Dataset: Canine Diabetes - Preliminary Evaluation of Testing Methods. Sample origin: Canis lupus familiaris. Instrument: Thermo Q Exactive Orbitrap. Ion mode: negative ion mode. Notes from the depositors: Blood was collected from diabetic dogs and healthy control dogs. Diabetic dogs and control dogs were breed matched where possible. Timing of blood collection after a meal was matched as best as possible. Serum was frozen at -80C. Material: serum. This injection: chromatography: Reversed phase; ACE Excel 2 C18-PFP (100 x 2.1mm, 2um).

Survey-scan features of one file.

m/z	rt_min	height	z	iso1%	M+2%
475.3066	13.15	7.8e4	-	-	-
224.0927	13.18	2.4e5	-	-	-
112.9986	13.18	1.4e5	-	-	-
153.8685	13.18	9.5e4	-	-	-
295.2276	13.18	8.3e4	-	-	-
266.1032	13.18	6.7e4	-	-	-
155.8656	13.18	5.9e4	-	-	-
117.9199	13.18	3.4e4	-	-	-
682.3336	13.21	5.6e4	-	-	-
184.8966	13.21	3.8e4	-	-	-
604.3175	13.21	3.4e4	-	-	-
277.1807	13.23	1.7e5	-	-	-
164.9271	13.23	7.0e4	-	-	-
170.9442	13.23	3.5e4	-	-	-
502.2941	13.23	3.3e4	-	-	-
119.9469	13.24	8.7e4	-	-	-
197.9630	13.24	4.2e4	-	-	-
452.2783	13.25	2.5e5	1	22	-
476.2781	13.25	7.7e4	-	-	-
121.9440	13.25	2.9e4	-	-	-
271.2276	13.27	2.2e5	-	-	-
313.2382	13.27	9.1e4	-	-	-
116.8953	13.27	6.0e4	-	-	-
262.9112	13.27	5.4e4	-	-	-
509.1238	13.27	3.9e4	1	41	-
620.3184	13.27	3.2e4	-	-	-
90.9804	13.27	3.0e4	-	-	-
104.9536	13.28	1.3e5	-	-	-
145.9416	13.28	1.1e5	-	-	-
146.9659	13.28	1.0e5	-	-	-
174.8870	13.28	9.3e4	-	-	-
92.9283	13.28	4.3e4	-	-	-
90.9331	13.30	9.1e4	-	-	-
299.9190	13.30	4.1e4	-	-	-
686.2760	13.33	1.1e5	1	50	-
682.3339	13.34	1.7e5	1	37	-
604.3172	13.34	1.1e5	1	30	-
300.0669	13.34	8.9e4	-	-	-
362.8753	13.34	7.0e4	1	29	-
271.0640	13.34	4.9e4	-	-	-
